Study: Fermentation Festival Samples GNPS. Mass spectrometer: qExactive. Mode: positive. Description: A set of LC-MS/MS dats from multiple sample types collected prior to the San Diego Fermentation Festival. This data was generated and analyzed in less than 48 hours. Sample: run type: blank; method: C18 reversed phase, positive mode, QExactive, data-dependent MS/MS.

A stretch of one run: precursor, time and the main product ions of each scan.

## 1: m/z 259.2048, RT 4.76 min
Large, >50%: 147.117, 161.132, 241.195, 259.205
Medium, 10-50%: 105.070, 117.070, 119.086, 129.070, 131.086, 133.101, 143.085, 145.101, 157.101, 159.117, 171.117, 173.132, 175.148, 185.132, 199.148
Small, <10%: 107.086, 109.101, 121.101, 123.044, 161.096, 163.112, 177.126, 179.107, 231.210

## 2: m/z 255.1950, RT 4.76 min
Large, >50%: 107.086, 109.101, 121.101, 135.117, 191.179
Medium, 10-50%: 105.070, 109.065, 111.045, 111.081, 111.117, 123.081, 123.117, 125.096, 127.076, 133.101, 137.096, 139.112, 149.133, 153.127, 159.116, 177.164, 195.138, 201.164, 209.190, 219.174, 237.185
Small, <10%: 113.096, 119.086

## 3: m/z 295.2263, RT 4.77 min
Large, >50%: 179.143, 277.216, 295.226
Medium, 10-50%: 105.070, 107.086, 109.101, 111.081, 119.086, 121.101, 123.117, 125.096, 127.112, 131.085, 133.101, 135.081, 135.117, 139.112, 147.117, 149.132, 151.112, 161.132, 165.127, 171.116, 175.148, 231.210, 249.221, 259.205
Small, <10%: 145.101

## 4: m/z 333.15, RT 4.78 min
Large, >50%: 149.060, 150.063
Medium, 10-50%: 105.034
Small, <10%: 106.037

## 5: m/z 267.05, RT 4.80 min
Large, >50%: 197.012
Medium, 10-50%: 105.034, 179.001, 215.022, 267.054
Small, <10%: 107.086, 109.102, 119.086, 133.101, 147.117, 151.112, 153.992, 164.995, 214.987, 226.985, 249.184, 265.001

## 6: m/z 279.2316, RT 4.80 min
Large, >50%: 109.101, 127.112
Medium, 10-50%: 107.086, 119.086, 121.101, 123.117, 131.086, 133.101, 135.117, 137.132, 141.127, 145.101, 147.117, 149.023, 149.096, 149.132, 153.127, 159.117, 163.111, 233.226, 243.210, 261.220, 279.231
Small, <10%: 105.070, 135.080, 137.096, 151.148, 173.132

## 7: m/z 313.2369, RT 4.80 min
Large, >50%: 179.143, 277.216, 295.226
Medium, 10-50%: 109.101, 127.112, 133.101, 147.117, 165.127, 231.211
Small, <10%: 105.070, 107.086, 111.081, 119.086, 121.101, 123.117, 125.096, 135.081, 135.117, 149.096, 149.132, 151.111, 157.086, 161.132, 175.096, 183.138, 195.137, 249.221, 259.205

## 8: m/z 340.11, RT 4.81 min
Large, >50%: 340.113
Medium, 10-50%: 259.169
Small, <10%: 105.034, 138.127, 149.060, 182.224, 270.825, 276.204

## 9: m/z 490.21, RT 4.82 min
Large, >50%: 105.034, 149.060, 334.096, 475.106
Medium, 10-50%: 267.054, 371.080
Small, <10%: 106.037, 150.063, 195.049, 197.012, 215.022, 229.075, 263.094, 273.077, 285.065, 327.053, 345.064, 351.184, 353.199, 369.194, 389.090, 476.109

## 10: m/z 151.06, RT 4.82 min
Large, >50%: 105.034, 106.037, 107.040

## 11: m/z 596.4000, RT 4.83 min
Large, >50%: 211.976, 229.987, 252.008
Medium, 10-50%: 105.034, 149.060, 282.018
Small, <10%: 125.153, 157.101, 212.983, 225.991, 270.018, 300.028, 376.113, 542.233

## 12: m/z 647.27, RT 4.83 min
Large, >50%: 149.060
Medium, 10-50%: 150.063, 333.203
Small, <10%: 105.034, 227.127, 335.216, 337.105

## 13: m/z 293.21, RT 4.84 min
Large, >50%: 137.096, 151.112, 293.211
Medium, 10-50%: 105.070, 107.086, 109.065, 109.101, 119.085, 121.101, 123.081, 131.086, 133.101, 135.117, 137.060, 145.101, 149.096, 155.106, 159.117, 163.112, 165.127, 177.127, 223.132, 247.205, 257.190, 275.200
Small, <10%: 117.070, 125.096, 147.116

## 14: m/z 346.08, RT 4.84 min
Large, >50%: 105.034, 149.060
Medium, 10-50%: 220.992, 247.008, 273.024, 291.034
Small, <10%: 106.037, 116.966, 150.063, 246.012, 261.023

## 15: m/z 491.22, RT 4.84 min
Large, >50%: 105.034, 149.060, 334.096, 475.106
Medium, 10-50%: 267.054, 371.080, 476.109
Small, <10%: 106.037, 150.063, 179.002, 197.012, 215.022, 273.077, 285.064, 327.053, 345.064, 353.069, 372.084, 389.091, 491.225

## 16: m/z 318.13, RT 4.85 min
Large, >50%: 149.060, 150.063, 151.065
Medium, 10-50%: 105.034, 106.037, 152.068
Small, <10%: 107.040, 108.041

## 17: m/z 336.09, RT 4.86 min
Large, >50%: 105.034, 149.060
Medium, 10-50%: 106.037, 150.063, 201.005, 271.047
Small, <10%: 107.040, 151.065, 152.068, 182.994, 197.012, 198.016, 215.023, 219.016, 268.057, 289.057, 294.242, 331.046

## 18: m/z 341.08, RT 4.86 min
Large, >50%: 105.034, 149.060
Medium, 10-50%: 237.004, 263.020, 281.030
Small, <10%: 106.037, 148.989, 150.063, 163.075, 180.978, 210.989, 211.987, 218.994, 260.172, 264.020, 282.030

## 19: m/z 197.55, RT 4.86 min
Large, >50%: 105.034
Medium, 10-50%: 179.001
Small, <10%: 106.037, 160.990

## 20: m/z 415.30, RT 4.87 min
Large, >50%: 119.086
Medium, 10-50%: 149.060, 415.302
Small, <10%: 105.034, 135.080, 239.000, 265.015, 283.026

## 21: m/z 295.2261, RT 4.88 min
Large, >50%: 141.127, 249.221
Medium, 10-50%: 105.070, 107.086, 109.101, 119.086, 121.101, 123.117, 125.096, 133.101, 135.117, 137.096, 137.132, 147.117, 149.132, 151.112, 161.132, 179.143, 193.158, 231.210, 277.216, 295.226
Small, <10%: 123.080, 153.127, 175.148, 193.122, 197.154, 259.205

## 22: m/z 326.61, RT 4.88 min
Large, >50%: 105.034, 149.060
Medium, 10-50%: 150.063
Small, <10%: 106.037, 207.050, 225.060, 251.076, 285.060, 303.071, 304.073, 311.076, 312.078

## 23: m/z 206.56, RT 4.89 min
Large, >50%: 105.034
Medium, 10-50%: 179.001, 197.012
Small, <10%: 106.037, 160.991

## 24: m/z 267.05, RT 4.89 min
Large, >50%: 197.012
Medium, 10-50%: 105.034, 179.001, 215.022, 225.185, 267.054
Small, <10%: 107.086, 109.101, 119.085, 121.102, 123.080, 133.101, 147.117, 149.060, 153.992, 160.991, 164.996, 207.174, 214.986, 221.190, 226.985, 239.200, 249.185, 265.001

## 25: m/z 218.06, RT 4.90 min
Large, >50%: 105.034
Medium, 10-50%: 179.001, 197.012, 215.022
Small, <10%: 106.037

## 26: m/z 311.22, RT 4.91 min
Large, >50%: 293.211
Medium, 10-50%: 107.086, 109.101, 111.081, 125.096, 133.101, 137.096, 151.112, 275.200
Small, <10%: 105.070, 109.065, 119.085, 121.101, 123.081, 131.086, 135.117, 137.060, 145.101, 147.117, 149.096, 155.106, 159.116, 163.112, 165.127, 167.106, 177.127, 247.205, 265.215

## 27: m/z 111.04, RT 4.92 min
Large, >50%: 111.081
Medium, 10-50%: 111.044, 111.092
Small, <10%: 109.898

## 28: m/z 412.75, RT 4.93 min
Large, >50%: 371.188
Medium, 10-50%: 149.060, 335.167, 351.162, 353.177, 372.191, 389.198
Small, <10%: 105.034, 107.086, 109.101, 119.086, 121.101, 123.080, 125.096, 135.117, 145.100, 147.117, 149.133, 173.132, 201.148, 202.151, 211.095, 212.097, 245.047, 297.059, 354.180, 369.172, 390.202

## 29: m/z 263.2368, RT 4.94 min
Large, >50%: 109.102, 245.226, 263.237
Medium, 10-50%: 105.070, 107.086, 119.086, 121.101, 123.117, 133.101, 135.117, 137.133, 147.117, 149.132, 151.148, 161.132, 163.148, 165.164, 175.148, 189.164
Small, <10%: 113.096, 137.096, 141.127, 151.111, 177.164, 179.180, 203.179, 205.195, 219.210

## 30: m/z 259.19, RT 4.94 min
Large, >50%: 125.096, 189.112
Medium, 10-50%: 107.086, 135.080, 143.107, 153.091, 171.101
Small, <10%: 111.080, 117.091

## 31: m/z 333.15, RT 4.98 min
Large, >50%: 149.060, 150.063
Medium, 10-50%: 105.034
Small, <10%: 106.037

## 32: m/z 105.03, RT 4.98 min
Large, >50%: 105.034
Small, <10%: 103.055

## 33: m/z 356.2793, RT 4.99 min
Large, >50%: 154.122, 169.122, 172.133, 296.258, 356.279
Medium, 10-50%: 109.101, 121.101, 123.117, 127.112, 128.143, 135.117, 137.096, 153.127, 196.133, 251.237, 261.220, 278.248, 279.232, 292.236, 338.269
Small, <10%: 107.086, 114.128, 140.107, 155.143, 170.154, 183.138, 320.224, 320.258

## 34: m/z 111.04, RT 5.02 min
Large, >50%: 102.957

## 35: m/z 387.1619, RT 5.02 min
Large, >50%: 172.943, 190.953, 341.130
Medium, 10-50%: 154.932, 323.119, 359.140
Small, <10%: 136.921, 208.964, 305.106

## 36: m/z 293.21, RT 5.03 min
Large, >50%: 165.127, 293.210
Medium, 10-50%: 105.034, 107.086, 109.101, 119.086, 121.101, 123.080, 125.096, 131.086, 133.101, 145.101, 149.060, 149.096, 151.111, 163.111, 177.127, 179.143, 181.122, 223.132, 247.205, 275.200
Small, <10%: 105.070, 127.112, 135.080, 135.117, 155.106, 159.116

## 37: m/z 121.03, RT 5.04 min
Large, >50%: 121.029
Small, <10%: 103.055, 105.070, 111.044, 119.085

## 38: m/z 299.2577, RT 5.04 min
Large, >50%: 109.101, 123.117, 141.127, 155.143, 245.226
Medium, 10-50%: 105.070, 107.086, 111.081, 111.117, 119.086, 121.101, 125.132, 133.101, 135.117, 137.096, 137.132, 147.117, 149.132, 151.111, 151.148, 161.132, 163.148, 165.127, 175.148, 189.163, 235.241, 253.252, 263.236

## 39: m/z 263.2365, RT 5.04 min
Large, >50%: 109.101, 245.226, 263.236
Medium, 10-50%: 105.070, 107.086, 119.086, 121.101, 123.117, 133.101, 135.117, 137.132, 147.117, 149.132, 161.132, 163.148, 165.164, 175.148, 189.164
Small, <10%: 137.096, 141.127, 151.112, 151.148, 177.164, 179.179, 203.179, 205.195, 217.194, 219.211

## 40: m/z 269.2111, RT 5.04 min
Large, >50%: 107.086, 109.101, 121.101, 135.117, 149.132, 209.190, 269.213
Medium, 10-50%: 111.081, 111.117, 123.117, 125.096, 127.112, 133.101, 139.112, 147.117, 157.013, 161.132, 163.148, 169.158, 205.194, 215.179, 233.190, 251.201
Small, <10%: 119.086, 137.096, 145.101, 159.116, 167.143

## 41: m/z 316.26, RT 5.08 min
Large, >50%: 149.060, 150.063
Medium, 10-50%: 105.034, 106.037
Small, <10%: 109.102, 110.105, 121.102, 122.105, 123.117, 124.120, 125.096, 127.112, 128.115, 136.120, 141.127, 142.131, 262.224, 263.200, 280.235

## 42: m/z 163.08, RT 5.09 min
Large, >50%: 105.034, 119.049, 139.982
Medium, 10-50%: 116.966
Small, <10%: 107.086, 145.065

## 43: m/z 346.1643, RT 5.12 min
Large, >50%: 149.060, 163.075
Medium, 10-50%: 119.049
Small, <10%: 105.034

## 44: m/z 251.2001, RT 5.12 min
Large, >50%: 109.101, 141.091
Medium, 10-50%: 107.086, 119.086, 121.101, 123.117, 127.112, 133.101, 135.117, 137.096, 149.132, 151.111, 169.159, 191.179, 195.114, 215.179, 233.189, 251.201
Small, <10%: 105.070, 111.081, 117.070, 131.086, 137.132, 145.101, 149.096, 153.128, 159.117, 163.112

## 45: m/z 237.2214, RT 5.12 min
Large, >50%: 121.101, 135.117, 219.210, 237.221
Medium, 10-50%: 107.086, 109.065, 109.101, 111.081, 111.117, 123.117, 137.132, 149.132, 163.148, 177.164
Small, <10%: 111.044, 113.096, 125.096, 127.111, 139.112, 141.128, 151.148, 153.092, 153.127, 165.163, 167.143, 191.179, 193.098, 194.106

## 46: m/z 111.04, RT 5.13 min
Large, >50%: 111.081
Medium, 10-50%: 111.044, 111.092

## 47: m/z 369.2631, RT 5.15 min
Large, >50%: 179.143, 277.216
Medium, 10-50%: 105.070, 107.086, 109.101, 119.086, 121.101, 125.096, 133.101, 135.117, 147.117, 149.132, 151.112, 161.132, 163.112, 175.148, 259.205, 351.254, 369.261
Small, <10%: 131.085, 145.101, 159.116, 163.148, 171.116, 173.133, 185.132, 231.210, 241.194

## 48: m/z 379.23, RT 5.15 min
Large, >50%: 175.015
Medium, 10-50%: 193.026, 249.088

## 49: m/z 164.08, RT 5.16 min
Large, >50%: 164.079
Medium, 10-50%: 120.053, 140.982
Small, <10%: 100.025, 105.034, 106.037, 113.964, 116.966, 117.966, 119.049, 131.974, 139.982

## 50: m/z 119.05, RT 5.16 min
Large, >50%: 119.049
Medium, 10-50%: 109.065
Small, <10%: 106.042, 107.050, 117.070

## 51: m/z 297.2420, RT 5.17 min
Large, >50%: 107.086, 109.101, 121.101, 123.117, 135.117, 155.143, 261.221, 279.232
Medium, 10-50%: 105.070, 111.081, 119.085, 125.096, 131.085, 133.101, 135.080, 137.132, 139.112, 141.127, 145.101, 147.117, 149.096, 149.132, 159.117, 161.133, 163.148, 173.133, 233.226, 243.211
